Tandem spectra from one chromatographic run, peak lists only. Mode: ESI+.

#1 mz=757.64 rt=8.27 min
strong (>30%): 298.42 358.32 428.68 502.73
medium (5-30%): 266.80 282.39 296.96 344.59 354.62 414.61
weak (<5%): 238.16 281.46 284.59 342.39 372.61 534.40 740.40

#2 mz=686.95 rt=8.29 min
strong (>30%): 428.79 429.86 430.81
medium (5-30%): 354.72 355.79 356.77 358.45 359.58 360.44 431.82
weak (<5%): 298.68 361.58 370.72 372.81 445.02 445.93 446.87 460.14 462.39 667.85 668.54 687.16

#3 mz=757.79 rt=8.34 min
strong (>30%): 298.52 428.78 502.74
medium (5-30%): 266.70 282.55 297.72 354.78 358.46 414.76
weak (<5%): 264.69 284.61 296.61 342.53 344.42 357.67

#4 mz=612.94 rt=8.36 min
strong (>30%): 354.80 355.74 356.75 357.75 373.95 579.43 612.67
medium (5-30%): 238.61 240.29 284.55 285.67 286.85 298.13 299.35 300.65 302.81 316.45 375.52 387.69 472.49 484.56 595.64

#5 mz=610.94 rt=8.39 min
strong (>30%): 354.81 355.79
medium (5-30%): 238.41 284.48 298.40 299.33 354.16 370.63 372.32 386.38 387.45 592.49 609.17 610.76
weak (<5%): 239.54 285.57 371.49 373.39 414.82 577.65 593.43 601.70

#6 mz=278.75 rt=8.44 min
strong (>30%): 148.87 166.63 203.91 204.57 260.66 278.89
medium (5-30%): 154.88 181.80 182.60 190.97 195.03 208.91 209.96 220.97 221.82 224.63 233.10 241.61 245.99 247.02 250.54
weak (<5%): 203.09

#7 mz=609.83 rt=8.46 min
strong (>30%): 354.76
medium (5-30%): 284.61 298.57 370.61 372.32 609.84
weak (<5%): 238.60 268.85 386.46 576.73

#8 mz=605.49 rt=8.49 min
strong (>30%): 420.66 425.19 464.98 471.04 474.62 478.85 489.92 492.97 505.50 558.95 587.43
medium (5-30%): 523.86 528.59 549.43 577.56 578.93

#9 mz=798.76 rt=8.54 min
strong (>30%): 268.50 515.75 516.62 590.71 608.43 712.18 717.28 738.28 738.96 751.11 752.67 767.33 798.85
medium (5-30%): 225.66 444.01 469.68 575.55 612.83 670.36 717.96 722.00 741.14

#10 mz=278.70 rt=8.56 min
strong (>30%): 166.60 204.13 204.74 260.69 278.85
medium (5-30%): 117.77 148.81 188.70 192.91 193.69 234.83 246.04 259.92 263.93 267.97
weak (<5%): 156.37 210.51 220.47 221.89 240.76 251.09 258.86

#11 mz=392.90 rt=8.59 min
strong (>30%): 148.88 149.85 166.67 260.44 261.40 278.60 279.68
medium (5-30%): 150.87 167.80 280.53
weak (<5%): 112.57 163.85 168.70 257.20 258.80 262.49

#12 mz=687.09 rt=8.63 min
strong (>30%): 429.74 430.73 431.76 686.85
medium (5-30%): 238.36 354.87 356.83 357.91 358.75 359.63 360.57 361.56 428.76 447.77
weak (<5%): 225.58 286.64 312.33 355.88 372.75 375.66 448.57 653.83

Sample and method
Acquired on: LCQ Advantage
Run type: medium control
Treatment: taurolithocholic acid (TLCA)
Title: Biofilm inhibitor taurolithocholic acid alters colony morphology, specialized metabolism, and virulence of Pseudomonas aeruginosa
Accession: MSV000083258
